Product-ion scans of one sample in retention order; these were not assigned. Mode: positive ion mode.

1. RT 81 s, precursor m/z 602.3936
184.0724 [266]
258.1057 [10]
485.2503 [18]
508.2661 [15]
509.2538 [26]
520.3353 [22]
526.3250 [78]
544.3376 [1000]
550.3244 [58]
568.3368 [695]
602.3885 [24]

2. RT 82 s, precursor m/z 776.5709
133.0843 [73]
184.0715 [91]
337.2076 [41]
499.2161 [28]
502.2520 [58]
526.3255 [85]
542.3087 [29]
544.3365 [1000]
550.3246 [56]
558.2863 [95]
568.3349 [616]
591.3567 [90]
602.3278 [84]
602.3903 [34]
618.1744 [45]
618.3054 [573]
618.3965 [31]
776.5701 [992]

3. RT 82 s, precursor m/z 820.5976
133.0850 [64]
177.1117 [47]
184.0721 [29]
473.1926 [24]
502.2543 [31]
526.3260 [60]
542.3190 [50]
544.3370 [606]
550.3272 [35]
558.2850 [63]
568.3368 [399]
591.3557 [168]
602.3253 [40]
618.1772 [25]
618.3047 [354]
635.3839 [65]
776.5699 [1000]
820.5942 [767]

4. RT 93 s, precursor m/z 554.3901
184.0725 [333]
459.2467 [12]
496.3363 [119]
502.3302 [29]
518.3221 [31]
520.3373 [288]
528.3474 [64]
529.3648 [14]
546.3537 [1000]
554.3875 [16]

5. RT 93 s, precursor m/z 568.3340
104.1062 [15]
146.9813 [22]
184.0722 [249]
315.2853 [11]
459.2418 [11]
478.3267 [13]
496.3390 [236]
502.3217 [38]
509.2643 [158]
518.3235 [31]
519.4026 [21]
520.3369 [302]
528.3412 [72]
529.3813 [12]
546.3519 [1000]
554.3894 [32]
554.4459 [11]
568.3317 [503]

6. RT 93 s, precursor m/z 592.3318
119.0840 [127]
133.0621 [34]
184.0721 [373]
279.1277 [43]
496.3376 [244]
509.2596 [317]
511.2649 [36]
520.3395 [252]
528.3424 [68]
533.2612 [66]
537.4207 [38]
546.3518 [1000]
547.2646 [120]
552.3409 [72]
557.4529 [35]
568.3315 [875]
570.3487 [1000]
592.3301 [399]

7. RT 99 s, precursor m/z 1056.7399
478.3272 [10]
496.3384 [165]
518.3194 [109]
644.4910 [23]
991.6700 [1000]
1056.7426 [54]

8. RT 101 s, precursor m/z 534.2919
104.1069 [20]
133.0856 [5]
177.1106 [6]
327.2010 [98]
475.2212 [154]
478.2566 [5]
495.3873 [32]
512.4144 [288]
532.5855 [6]
534.2951 [1000]

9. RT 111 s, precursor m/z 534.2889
124.9984 [43]
184.0727 [752]
258.1097 [15]
339.2867 [37]
445.2682 [15]
475.2198 [13]
504.3421 [160]
517.2577 [20]
522.3539 [1000]
534.2936 [101]

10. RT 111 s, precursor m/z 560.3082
104.1072 [12]
146.9807 [26]
339.2895 [51]
441.2357 [12]
485.2611 [600]
501.2374 [35]
504.3382 [12]
522.3545 [92]
534.2980 [18]
544.3351 [1000]
560.3090 [218]

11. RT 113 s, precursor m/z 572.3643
104.1067 [11]
124.9989 [18]
133.0854 [22]
184.0726 [571]
235.1466 [23]
327.2888 [12]
331.1444 [14]
371.2253 [16]
372.2289 [35]
373.2320 [49]
492.3427 [58]
510.3542 [1000]
554.3583 [29]
572.3695 [544]

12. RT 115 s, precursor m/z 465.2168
119.0840 [430]
129.0723 [119]
131.0841 [146]
165.0404 [34]
197.0711 [146]
220.1286 [213]
223.1420 [146]
235.1455 [656]
237.1624 [278]
299.1210 [113]
313.1238 [115]
331.1413 [234]
341.0911 [261]
341.1851 [96]
341.2430 [72]
341.2636 [1000]
430.3460 [27]
465.2185 [169]

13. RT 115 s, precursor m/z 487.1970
131.0842 [115]
147.0337 [148]
149.0520 [68]
209.1268 [88]
219.0523 [287]
220.1256 [334]
223.1446 [185]
235.1452 [1000]
237.1599 [170]
237.1738 [107]
259.0123 [66]
281.1010 [68]
331.1440 [348]
341.2048 [113]
341.2652 [789]
353.1325 [77]
465.3457 [110]
487.1982 [821]

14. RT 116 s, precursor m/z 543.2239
146.9814 [50]
184.0723 [69]
185.0758 [14]
227.1277 [20]
327.2491 [17]
327.2876 [101]
341.2646 [21]
371.2396 [51]
473.2610 [419]
487.1645 [52]
487.1930 [27]
497.3518 [43]
505.3470 [70]
522.3544 [29]
523.2684 [17]
523.3564 [928]
532.3346 [1000]
543.2251 [20]

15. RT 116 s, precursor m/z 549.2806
59.0615 [75]
119.0841 [43]
184.0718 [58]
327.2882 [67]
341.2656 [19]
371.2400 [27]
473.2635 [347]
487.1614 [112]
497.3430 [30]
505.3412 [96]
522.3650 [38]
523.3583 [1000]
532.2800 [28]
532.3343 [908]
532.3885 [24]
543.2205 [65]
543.3246 [23]
543.3967 [186]

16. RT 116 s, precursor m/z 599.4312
184.0703 [52]
319.1931 [52]
327.2884 [81]
337.2037 [136]
371.2372 [60]
473.2621 [367]
487.1612 [84]
490.2379 [46]
505.3463 [62]
523.3569 [1000]
532.2714 [88]
532.3356 [897]
532.3821 [112]
543.2227 [61]
543.3996 [235]
549.2917 [308]
549.3732 [147]
599.4303 [104]

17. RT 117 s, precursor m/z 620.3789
133.0850 [15]
177.1103 [11]
184.0725 [30]
415.2512 [80]
416.2546 [120]
575.4622 [16]
598.4547 [23]
614.4763 [10]
615.4821 [1000]

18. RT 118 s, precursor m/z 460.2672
115.0531 [18]
119.0856 [1000]
133.0658 [33]
135.0795 [245]
147.0629 [14]
161.1330 [29]
281.1349 [17]
331.1268 [31]
397.1858 [11]
415.2127 [295]
443.2464 [48]
460.2635 [270]

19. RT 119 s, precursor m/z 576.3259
119.0846 [290]
133.0637 [53]
135.0798 [20]
263.1260 [84]
307.1140 [20]
327.2003 [173]
397.1993 [69]
411.1791 [31]
509.3999 [78]
524.7559 [28]
526.4274 [1000]
531.2725 [416]
573.5713 [25]
576.3290 [715]

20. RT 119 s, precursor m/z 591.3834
59.0619 [16]
263.1264 [37]
307.1216 [11]
327.1998 [20]
339.2483 [9]
397.1991 [30]
411.1753 [18]
509.4081 [10]
526.4296 [166]
531.2718 [184]
533.3411 [10]
573.4460 [8]
575.3035 [18]
575.4106 [699]
576.3292 [283]
576.4122 [658]
589.5001 [12]
591.3840 [1000]

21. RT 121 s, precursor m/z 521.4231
165.0309 [50]
183.0396 [69]
184.0724 [66]
213.0512 [87]
229.0005 [151]
259.0119 [129]
339.2878 [47]
401.1992 [38]
435.1687 [407]
465.1783 [375]
473.2654 [37]
480.3429 [1000]
491.2330 [69]
491.3704 [124]
503.4126 [71]
504.2585 [103]
510.3541 [64]
521.4155 [65]

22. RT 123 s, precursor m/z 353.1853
55.0610 [153]
57.0698 [25]
67.0563 [49]
83.0500 [138]
119.0831 [144]
121.0995 [44]
129.0682 [45]
133.0615 [30]
133.0713 [30]
157.1093 [66]
159.0217 [50]
235.1509 [61]
243.2136 [62]
265.1805 [43]
319.2961 [71]
336.2976 [73]
348.2851 [136]
353.1884 [1000]

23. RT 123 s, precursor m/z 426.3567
57.0732 [27]
85.0300 [77]
121.0972 [26]
147.0805 [86]
147.1176 [237]
149.1323 [29]
159.0188 [67]
159.0791 [30]
161.1328 [60]
318.2904 [127]
331.1667 [65]
336.2982 [152]
336.3311 [65]
348.2914 [133]
353.1859 [1000]
353.3243 [264]
409.3379 [132]
426.3605 [619]

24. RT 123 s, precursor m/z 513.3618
124.9992 [68]
184.0724 [1000]
186.0751 [13]
258.1103 [23]
327.2888 [61]
433.2672 [27]
457.1470 [11]
492.3421 [203]
510.3534 [999]
513.3610 [107]

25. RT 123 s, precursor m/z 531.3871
119.0852 [194]
133.0627 [30]
184.0721 [377]
185.0783 [18]
186.0771 [19]
187.0810 [17]
263.1293 [12]
327.2863 [38]
411.1736 [10]
433.2708 [17]
457.1482 [22]
492.3445 [168]
495.3447 [12]
510.3538 [1000]
513.2175 [13]
513.3601 [199]
531.3843 [760]

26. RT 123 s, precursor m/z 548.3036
104.1076 [18]
119.0853 [380]
133.0638 [79]
184.0724 [91]
235.1459 [19]
243.0994 [12]
263.1262 [85]
307.1161 [38]
397.1988 [91]
411.1783 [44]
489.2380 [37]
492.3438 [58]
510.3525 [301]
513.3599 [65]
530.3589 [14]
531.2722 [1000]
531.3864 [413]
548.3054 [453]

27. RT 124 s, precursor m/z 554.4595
119.0851 [82]
133.0632 [40]
184.0715 [66]
235.1463 [23]
263.1261 [101]
307.1158 [29]
397.1989 [77]
411.1765 [49]
489.2351 [59]
492.3410 [33]
510.3508 [179]
513.3608 [32]
530.3656 [23]
531.2708 [1000]
531.3853 [248]
548.3041 [649]
548.3658 [287]
554.4586 [78]

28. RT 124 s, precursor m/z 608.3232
184.0726 [98]
263.1261 [81]
373.2311 [77]
397.2017 [65]
489.2406 [152]
510.3520 [194]
531.1731 [52]
531.2702 [884]
531.3839 [233]
548.3047 [524]
548.3683 [327]
554.2564 [341]
554.4592 [136]
555.4299 [55]
572.3664 [111]
572.4655 [445]
595.3762 [86]
608.3210 [1000]

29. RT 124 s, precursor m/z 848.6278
133.0864 [59]
184.0720 [69]
411.1826 [51]
489.2272 [64]
492.2733 [63]
510.3543 [121]
531.2712 [503]
531.3848 [114]
548.3007 [307]
548.3654 [164]
554.2532 [143]
554.4610 [86]
572.4601 [194]
595.3763 [66]
608.3182 [569]
608.3778 [57]
635.3800 [87]
848.6266 [1000]

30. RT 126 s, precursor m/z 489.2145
147.0197 [41]
165.0305 [15]
239.1483 [235]
241.0610 [13]
244.9952 [10]
321.0284 [107]
335.1758 [15]
352.3176 [21]
377.0906 [277]
421.3517 [137]
433.1540 [313]
438.2986 [15]
438.3770 [264]
487.3601 [1000]
489.2137 [156]

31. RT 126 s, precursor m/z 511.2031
104.1074 [193]
105.1102 [46]
124.9996 [45]
147.0201 [42]
184.0729 [1000]
185.0760 [230]
279.1136 [31]
321.0281 [318]
328.2925 [37]
335.1762 [47]
377.0909 [647]
433.1537 [536]
455.1338 [121]
487.3580 [49]
489.2158 [436]
493.3474 [375]
506.2411 [75]
511.1965 [194]

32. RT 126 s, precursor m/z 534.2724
184.0727 [237]
185.0750 [72]
244.9963 [18]
279.1137 [10]
321.0280 [26]
328.2931 [21]
335.1777 [13]
377.0894 [84]
433.1531 [464]
455.1354 [36]
475.2720 [27]
478.2093 [21]
489.2151 [43]
493.3462 [99]
510.3578 [45]
511.1986 [49]
511.3582 [1000]
534.2755 [233]

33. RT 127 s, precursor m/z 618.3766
88.1130 [184]
433.1553 [20]
511.3578 [32]
531.2721 [17]
547.2669 [22]
587.4426 [11]
589.3260 [1000]
589.4429 [10]
618.3773 [651]

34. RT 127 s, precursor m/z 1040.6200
492.3431 [16]
510.3549 [1000]
589.3255 [90]
618.3773 [147]
618.4758 [16]
1040.6212 [154]

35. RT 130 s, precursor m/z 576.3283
88.1129 [35]
119.0859 [217]
133.0645 [47]
135.0802 [8]
235.1476 [13]
243.1012 [8]
263.1277 [91]
307.1173 [26]
397.2010 [86]
411.1799 [39]
531.2744 [615]
574.4913 [8]
576.3308 [1000]

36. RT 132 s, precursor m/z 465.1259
223.0628 [66]
239.1474 [306]
240.1502 [535]
241.1525 [524]
321.0298 [122]
333.2487 [173]
345.2113 [74]
375.2938 [85]
377.0891 [409]
377.2961 [79]
377.3280 [149]
405.3324 [122]
421.3343 [104]
423.3570 [509]
437.1457 [76]
437.2606 [92]
440.3267 [79]
440.3813 [1000]

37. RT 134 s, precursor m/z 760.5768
133.0850 [27]
177.1112 [11]
339.2514 [21]
419.1804 [11]
531.2714 [82]
547.3289 [57]
548.2955 [12]
553.2548 [1000]
591.3333 [161]
591.4571 [175]
760.5773 [445]

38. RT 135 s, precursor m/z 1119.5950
59.0620 [11]
263.1279 [14]
307.1163 [21]
397.2000 [48]
411.1800 [29]
529.5716 [12]
531.2738 [964]
546.3531 [10]
547.3504 [20]
548.2989 [352]
553.2533 [56]
589.3259 [1000]
590.3289 [102]
760.5770 [68]
1078.5653 [430]
1119.5939 [54]

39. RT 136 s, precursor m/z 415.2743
119.0860 [21]
133.0852 [70]
151.0959 [47]
177.1104 [52]
195.1215 [1000]
199.8742 [19]
295.1918 [24]
313.2025 [176]
331.2144 [181]
335.2971 [56]
352.3167 [75]
355.2133 [41]
355.2473 [19]
373.2263 [48]
373.2625 [18]
377.3252 [493]
394.3512 [262]
415.2753 [60]

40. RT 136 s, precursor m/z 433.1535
195.1210 [1000]
215.1418 [48]
223.0523 [68]
279.1143 [57]
313.2055 [304]
321.0249 [96]
331.2152 [367]
335.1762 [79]
335.2935 [62]
352.3195 [127]
355.2530 [115]
373.2290 [49]
373.2621 [127]
377.0876 [215]
377.3244 [599]
394.3515 [363]
415.2792 [138]
433.1539 [592]

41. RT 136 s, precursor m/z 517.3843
195.1208 [670]
279.1099 [81]
313.2019 [285]
321.0286 [161]
331.2137 [300]
335.1769 [85]
335.2928 [87]
352.3199 [79]
355.2508 [132]
373.2210 [94]
373.2629 [159]
377.0898 [326]
377.3251 [574]
394.3479 [326]
415.2777 [131]
415.3012 [77]
433.1507 [1000]
517.3818 [529]

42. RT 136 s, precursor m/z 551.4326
119.0851 [229]
120.0879 [130]
313.2032 [173]
331.2138 [135]
342.3096 [125]
373.2619 [116]
377.0899 [171]
377.3239 [261]
394.3540 [157]
433.1512 [318]
488.2820 [244]
517.3818 [318]
519.4025 [165]
534.2827 [378]
547.2687 [594]
547.3556 [1000]
547.4255 [165]
551.4332 [154]

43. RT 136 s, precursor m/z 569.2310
313.2014 [151]
331.2146 [212]
355.2491 [101]
377.0896 [67]
377.3225 [134]
394.3499 [94]
415.3141 [75]
433.1511 [247]
488.2784 [162]
517.3852 [253]
519.3265 [79]
519.3970 [195]
534.2862 [340]
547.2680 [417]
547.3549 [718]
547.4299 [68]
551.4247 [119]
569.2267 [1000]

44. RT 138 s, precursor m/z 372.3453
123.1129 [11]
133.0865 [37]
151.0953 [1000]
245.2259 [17]
263.2390 [21]
283.2641 [129]
333.2992 [161]
350.2604 [21]
350.3242 [114]
355.3192 [29]
372.3473 [112]

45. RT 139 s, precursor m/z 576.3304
88.1125 [26]
119.0853 [470]
133.0643 [86]
146.9817 [45]
184.0721 [163]
235.1483 [18]
263.1253 [97]
307.1151 [24]
341.3041 [104]
397.2005 [89]
411.1812 [47]
487.2778 [289]
506.3562 [48]
524.3682 [713]
531.2706 [610]
546.3514 [885]
546.4099 [38]
576.3298 [1000]

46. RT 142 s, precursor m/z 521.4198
147.1166 [18]
184.0724 [53]
185.0766 [12]
211.0539 [20]
301.2116 [49]
323.1773 [23]
327.1347 [26]
383.1972 [1000]
383.2744 [23]
383.3299 [447]
391.3560 [12]
467.3814 [19]
468.3860 [17]
485.3969 [18]
503.3270 [16]
503.4088 [43]
504.4143 [27]
521.4193 [151]

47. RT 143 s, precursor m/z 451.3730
59.0643 [126]
131.0676 [321]
139.1095 [110]
213.1810 [239]
397.3502 [372]
415.3530 [1000]
415.3631 [381]
434.1548 [584]

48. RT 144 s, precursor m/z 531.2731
119.0854 [333]
133.0641 [71]
184.0728 [116]
185.0761 [51]
186.0777 [40]
235.1483 [12]
263.1275 [34]
307.1166 [24]
327.2022 [11]
397.2009 [35]
411.1771 [25]
472.3038 [24]
508.3662 [67]
509.1815 [14]
526.3756 [1000]
531.2723 [396]

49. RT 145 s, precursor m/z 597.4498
133.0853 [29]
177.1110 [31]
239.1469 [13]
283.1731 [19]
327.2011 [388]
523.4207 [65]
540.4456 [1000]
561.4835 [19]
579.4930 [28]
597.4479 [277]

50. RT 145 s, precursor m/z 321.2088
56.9661 [1000]
56.9724 [263]
59.0586 [80]
189.0439 [144]
235.1118 [481]

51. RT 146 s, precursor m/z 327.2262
152.0620 [21]
153.0687 [5]
213.0874 [13]
233.0322 [19]
251.0419 [7]
252.9552 [7]
321.1154 [20]
321.2006 [87]
321.2179 [23]
321.2374 [30]
327.2247 [1000]

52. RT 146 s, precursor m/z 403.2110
149.0222 [25]
317.2968 [60]
321.2086 [40]
327.0802 [98]
327.2255 [1000]
327.2574 [40]
327.3484 [61]
335.2938 [196]
339.2199 [200]
343.2021 [33]
352.1897 [24]
352.2241 [19]
352.3195 [394]
357.2454 [29]
379.2523 [33]
381.2658 [308]
399.2661 [35]
403.2164 [113]

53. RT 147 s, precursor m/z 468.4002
289.2852 [49]
327.0812 [81]
327.2271 [1000]
335.2947 [235]
339.2220 [181]
352.3180 [353]
362.2354 [46]
381.2658 [316]
403.2115 [227]
403.2269 [121]
403.3196 [73]
403.3515 [65]
405.3654 [139]
415.3541 [130]
421.2336 [139]
433.3667 [117]
441.3288 [111]
451.3852 [45]

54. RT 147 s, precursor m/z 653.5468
59.0622 [143]
245.2231 [30]
263.2352 [37]
279.2309 [282]
297.2405 [105]
315.2516 [94]
391.3551 [136]
403.3551 [30]
405.3710 [139]
421.3641 [48]
435.3448 [171]
525.3698 [55]
541.4557 [64]
559.4696 [498]
577.4801 [1000]
595.4895 [574]
612.5158 [191]
653.5431 [458]

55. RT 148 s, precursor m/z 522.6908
184.0736 [16]
239.1507 [11]
283.1744 [204]
339.2191 [20]
381.2625 [18]
452.3967 [25]
479.3947 [67]
496.3358 [34]
496.3752 [11]
496.4198 [409]
501.3744 [1000]

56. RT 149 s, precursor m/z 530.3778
124.9997 [76]
184.0728 [1000]
258.1108 [21]
341.3049 [76]
447.2865 [21]
471.3047 [36]
506.3586 [204]
524.3701 [848]
530.3758 [123]

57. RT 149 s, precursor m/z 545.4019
184.0726 [423]
258.1087 [16]
341.3030 [78]
347.3156 [12]
427.2794 [18]
447.2836 [21]
471.3061 [135]
506.3579 [239]
522.6995 [10]
524.3692 [1000]
530.3777 [258]
545.4016 [581]

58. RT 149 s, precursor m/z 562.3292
104.1074 [12]
146.9813 [33]
341.3047 [86]
443.2510 [15]
487.2784 [815]
503.2494 [35]
524.3668 [14]
545.4023 [24]
546.3514 [1000]
562.3248 [244]

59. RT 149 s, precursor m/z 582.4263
104.1073 [14]
184.0722 [156]
300.2883 [20]
341.3037 [79]
443.2552 [13]
487.2785 [736]
503.2515 [88]
506.3615 [61]
524.3708 [1000]
545.4025 [33]
546.3521 [964]
546.4042 [50]
562.3260 [429]
582.4229 [116]

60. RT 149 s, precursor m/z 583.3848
163.1116 [14]
184.0725 [66]
219.1742 [1000]
341.3043 [15]
487.2787 [174]
503.2487 [16]
506.3597 [31]
524.3701 [437]
525.3738 [163]
545.4003 [10]
546.3522 [223]
562.3257 [113]
583.3847 [439]

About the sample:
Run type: pooled QC
Data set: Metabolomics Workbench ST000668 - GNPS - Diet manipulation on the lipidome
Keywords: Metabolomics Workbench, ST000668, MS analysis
